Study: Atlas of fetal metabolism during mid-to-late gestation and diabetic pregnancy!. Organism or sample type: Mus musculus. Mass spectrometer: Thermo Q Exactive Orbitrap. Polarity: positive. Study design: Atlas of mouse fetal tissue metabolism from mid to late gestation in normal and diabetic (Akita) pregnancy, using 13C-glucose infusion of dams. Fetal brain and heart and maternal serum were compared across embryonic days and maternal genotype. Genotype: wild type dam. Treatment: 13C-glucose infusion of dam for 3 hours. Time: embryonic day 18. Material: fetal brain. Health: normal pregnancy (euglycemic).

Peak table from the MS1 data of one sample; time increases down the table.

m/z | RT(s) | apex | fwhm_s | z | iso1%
196.0161 | 1418 | 4.8e3 | 68 | - | -
200.9674 | 1422 | 2.4e4 | 167 | - | -
180.9809 | 1422 | 1.8e4 | 150 | - | -
270.3140 | 1422 | 6.9e3 | 43 | - | -
194.0045 | 1422 | 6.3e3 | 137 | - | -
181.0138 | 1422 | 5.4e3 | 90 | - | -
209.0120 | 1422 | 5.4e3 | 105 | - | -
216.9784 | 1425 | 7.2e3 | 172 | - | -
183.0169 | 1425 | 4.3e3 | 83 | - | -
241.1785 | 1425 | 4.1e3 | 33 | - | -
178.9855 | 1429 | 4.6e4 | 146 | - | -
242.2830 | 1429 | 2.5e4 | 57 | 1 | 19
214.9827 | 1429 | 1.8e4 | 165 | - | -
169.0012 | 1429 | 1.2e4 | 146 | - | -
164.9700 | 1429 | 9.0e3 | 132 | - | -
201.1477 | 1429 | 5.1e3 | 249 | - | -
229.1257 | 1429 | 4.6e3 | 97 | - | -
309.1792 | 1429 | 4.3e3 | 25 | - | -
194.9966 | 1432 | 3.8e4 | 144 | - | -
214.2519 | 1432 | 2.0e4 | 68 | - | -
199.0959 | 1432 | 3.9e3 | 65 | - | -
237.1844 | 1432 | 3.8e3 | 32 | - | -
181.9963 | 1436 | 9.2e3 | 136 | - | -
198.0074 | 1436 | 5.9e3 | 118 | - | -
170.9967 | 1436 | 5.6e3 | 90 | - | -
177.0851 | 1436 | 4.5e3 | 83 | - | -
183.9918 | 1436 | 3.9e3 | 50 | - | -
193.0012 | 1440 | 1.0e5 | 140 | - | -
210.0276 | 1440 | 1.4e4 | 147 | - | -
366.0720 | 1440 | 5.4e3 | 97 | - | -
196.0121 | 1443 | 1.3e4 | 164 | - | -
212.0238 | 1443 | 7.0e3 | 144 | - | -
196.9942 | 1443 | 5.7e3 | 94 | - | -
373.0229 | 1443 | 4.6e3 | 69 | - | -
139.9873 | 1443 | 4.5e3 | 47 | - | -
280.1529 | 1443 | 4.3e3 | 29 | - | -
208.1618 | 1443 | 4.2e3 | 43 | - | -
177.1478 | 1443 | 3.9e3 | 36 | - | -
82.0529 | 1443 | 3.5e3 | 29 | - | -
207.0168 | 1447 | 1.5e4 | 130 | - | -
244.2623 | 1447 | 5.2e3 | 40 | - | -
322.0349 | 1450 | 4.8e3 | 83 | - | -
205.1427 | 1458 | 3.7e3 | 43 | - | -
212.0711 | 1461 | 8.3e3 | 58 | - | -
295.9713 | 1461 | 4.0e3 | 61 | - | -
170.0808 | 1461 | 3.6e3 | 32 | - | -
171.1197 | 1465 | 6.5e3 | 76 | - | -
164.1065 | 1472 | 4.4e3 | 50 | - | -
247.2255 | 1476 | 4.4e3 | 214 | - | -
113.0596 | 1476 | 4.1e3 | 43 | - | -
468.3869 | 1476 | 4.1e3 | 22 | - | -
218.1094 | 1480 | 4.7e3 | 147 | - | -
371.3138 | 1480 | 4.2e3 | 69 | - | -
199.1321 | 1483 | 5.1e3 | 249 | - | -
171.1194 | 1487 | 6.8e3 | 44 | - | -
190.1156 | 1487 | 4.0e3 | 43 | - | -
258.2778 | 1490 | 5.6e3 | 36 | - | -
230.1296 | 1490 | 5.5e3 | 29 | - | -
200.1716 | 1490 | 5.0e3 | 215 | - | -
323.1683 | 1490 | 4.5e3 | 108 | - | -
167.0810 | 1490 | 3.9e3 | 18 | - | -
212.1745 | 1494 | 3.7e4 | 21 | - | -
171.1715 | 1494 | 1.1e4 | 101 | - | -
254.1486 | 1494 | 4.1e3 | 72 | - | -
194.1532 | 1498 | 1.1e4 | 54 | - | -
212.1153 | 1501 | 1.3e4 | 83 | - | -
409.2425 | 1501 | 6.9e3 | 194 | - | -
241.2153 | 1501 | 4.9e3 | 273 | - | -
205.1427 | 1501 | 4.7e3 | 149 | - | -
309.1793 | 1501 | 4.3e3 | 79 | - | -
237.1844 | 1501 | 4.0e3 | 36 | - | -
212.1773 | 1505 | 2.8e4 | 105 | - | -
217.0811 | 1505 | 5.3e3 | 211 | - | -
422.1828 | 1508 | 5.3e3 | 75 | - | -
269.2096 | 1508 | 4.1e3 | 115 | - | -
298.2726 | 1508 | 4.0e3 | 101 | - | -
319.1647 | 1512 | 4.6e3 | 72 | - | -
181.1327 | 1512 | 4.5e3 | 32 | - | -
410.1819 | 1512 | 4.4e3 | 25 | - | -
193.1580 | 1512 | 4.2e3 | 29 | - | -
224.0905 | 1512 | 4.1e3 | 98 | - | -
171.0527 | 1516 | 7.5e3 | 160 | - | -
341.2164 | 1516 | 5.8e3 | 142 | - | -
154.9896 | 1519 | 8.1e3 | 32 | - | -
119.0853 | 1519 | 4.6e3 | 50 | - | -
177.1478 | 1519 | 3.7e3 | 47 | - | -
230.2468 | 1523 | 5.8e4 | 43 | 1 | 14
212.1308 | 1523 | 2.0e4 | 74 | - | -
171.1193 | 1523 | 7.3e3 | 100 | - | -
138.0909 | 1523 | 4.5e3 | 97 | - | -
171.1016 | 1526 | 5.9e3 | 68 | - | -
212.1259 | 1530 | 2.3e4 | 25 | - | -
195.1371 | 1530 | 5.1e3 | 179 | - | -
215.1380 | 1530 | 4.6e3 | 57 | - | -
241.1785 | 1530 | 4.5e3 | 114 | - | -
129.1270 | 1530 | 3.9e3 | 39 | - | -
212.1365 | 1533 | 9.8e3 | 89 | - | -
246.1689 | 1533 | 3.8e3 | 43 | - | -
135.0800 | 1537 | 4.7e3 | 172 | - | -
190.1432 | 1537 | 4.7e3 | 60 | - | -
226.1214 | 1537 | 4.2e3 | 29 | - | -
213.0937 | 1541 | 1.8e4 | 137 | - | -
304.2984 | 1541 | 1.5e4 | 50 | - | -
209.1526 | 1541 | 5.7e3 | 280 | - | -
177.0851 | 1541 | 4.8e3 | 124 | - | -
468.3870 | 1541 | 4.2e3 | 57 | - | -
199.0960 | 1541 | 4.2e3 | 50 | - | -
257.0983 | 1544 | 5.0e3 | 174 | - | -
179.1059 | 1544 | 4.5e3 | 155 | - | -
256.2256 | 1544 | 4.1e3 | 25 | - | -
212.0571 | 1547 | 1.3e4 | 21 | - | -
91.0544 | 1547 | 5.2e3 | 36 | - | -
410.1823 | 1547 | 4.8e3 | 35 | - | -
324.1425 | 1547 | 4.6e3 | 129 | - | -
202.2157 | 1551 | 2.4e4 | 42 | - | -
211.0958 | 1555 | 4.4e3 | 46 | - | -
294.1319 | 1555 | 4.3e3 | 46 | - | -
245.2096 | 1558 | 4.2e3 | 57 | - | -
231.0497 | 1558 | 4.2e3 | 49 | - | -
298.2727 | 1558 | 4.1e3 | 28 | - | -
490.9778 | 1562 | 6.4e3 | 36 | - | -
232.1898 | 1562 | 4.5e3 | 112 | - | -
194.1282 | 1562 | 3.9e3 | 32 | - | -
212.1751 | 1565 | 2.5e4 | 28 | - | -
228.2675 | 1565 | 7.8e3 | 125 | - | -
94.0653 | 1565 | 4.2e3 | 35 | - | -
193.1579 | 1565 | 4.1e3 | 43 | - | -
215.1014 | 1565 | 4.0e3 | 21 | - | -
212.0523 | 1569 | 8.3e3 | 67 | - | -
224.0905 | 1569 | 4.8e3 | 92 | - | -
305.2502 | 1569 | 4.4e3 | 81 | - | -
154.9896 | 1572 | 8.4e3 | 42 | - | -
162.1118 | 1572 | 4.9e3 | 116 | - | -
383.2021 | 1572 | 4.9e3 | 75 | - | -
268.1529 | 1572 | 4.8e3 | 118 | - | -
452.3924 | 1572 | 4.5e3 | 192 | - | -
179.1059 | 1572 | 4.3e3 | 38 | - | -
171.1716 | 1579 | 7.9e3 | 38 | - | -
144.0803 | 1579 | 5.7e3 | 124 | - | -
141.0653 | 1579 | 4.4e3 | 92 | - | -
194.1532 | 1583 | 8.7e3 | 60 | - | -
366.2087 | 1583 | 5.7e3 | 242 | - | -
212.0677 | 1587 | 6.2e3 | 35 | - | -
110.0600 | 1587 | 4.7e3 | 42 | - | -
323.1682 | 1587 | 3.9e3 | 21 | - | -
211.1431 | 1590 | 5.2e3 | 249 | - | -
224.1275 | 1590 | 3.6e3 | 17 | - | -
212.1079 | 1594 | 1.3e4 | 63 | - | -
174.1846 | 1594 | 4.9e3 | 32 | - | -
299.1587 | 1594 | 4.2e3 | 28 | - | -
298.2728 | 1594 | 4.1e3 | 17 | - | -
260.1479 | 1594 | 4.0e3 | 28 | - | -
200.2364 | 1597 | 8.2e3 | 98 | - | -
134.0805 | 1597 | 4.4e3 | 42 | - | -
119.0853 | 1597 | 4.0e3 | 49 | - | -
164.0911 | 1600 | 4.3e3 | 28 | - | -
186.2210 | 1604 | 4.0e4 | 202 | 1 | 13
158.1897 | 1604 | 3.6e4 | 70 | - | -
212.0104 | 1604 | 2.1e4 | 63 | - | -
171.1196 | 1604 | 8.7e3 | 116 | - | -
214.2158 | 1604 | 7.6e3 | 60 | - | -
213.1948 | 1604 | 4.9e3 | 49 | - | -
215.1567 | 1604 | 4.8e3 | 199 | - | -
157.1330 | 1604 | 4.2e3 | 31 | - | -
400.8855 | 1604 | 3.9e3 | 25 | - | -
89.0712 | 1607 | 4.6e3 | 126 | - | -
112.0505 | 1607 | 3.8e3 | 35 | - | -
171.1043 | 1614 | 6.4e3 | 216 | - | -
212.1036 | 1618 | 2.4e4 | 188 | - | -
224.1274 | 1618 | 4.5e3 | 21 | - | -
218.1096 | 1621 | 4.5e3 | 35 | - | -
225.1949 | 1625 | 4.3e3 | 31 | - | -
129.1270 | 1625 | 4.2e3 | 62 | - | -
319.1648 | 1628 | 4.4e3 | 98 | - | -
190.1156 | 1628 | 4.1e3 | 28 | - | -
210.1848 | 1635 | 4.3e3 | 41 | - | -
247.2256 | 1635 | 4.3e3 | 31 | - | -
241.1786 | 1635 | 4.1e3 | 35 | - | -
202.9628 | 1635 | 4.1e3 | 28 | - | -
174.1482 | 1639 | 4.6e3 | 38 | - | -
252.2058 | 1642 | 4.3e3 | 21 | - | -
421.1984 | 1642 | 4.3e3 | 56 | - | -
212.1241 | 1645 | 1.4e4 | 28 | - | -
184.9653 | 1645 | 4.5e3 | 31 | - | -
171.1722 | 1649 | 6.7e3 | 49 | - | -
103.0867 | 1653 | 4.6e3 | 104 | - | -
230.1167 | 1653 | 4.3e3 | 34 | - | -
212.1310 | 1656 | 2.1e4 | 38 | - | -
299.1588 | 1656 | 4.4e3 | 45 | - | -
212.1137 | 1659 | 9.7e3 | 27 | - | -
177.0852 | 1659 | 4.4e3 | 24 | - | -
246.1689 | 1659 | 4.1e3 | 17 | - | -
155.0696 | 1659 | 3.9e3 | 20 | - | -
212.1251 | 1670 | 2.2e4 | 14 | - | -
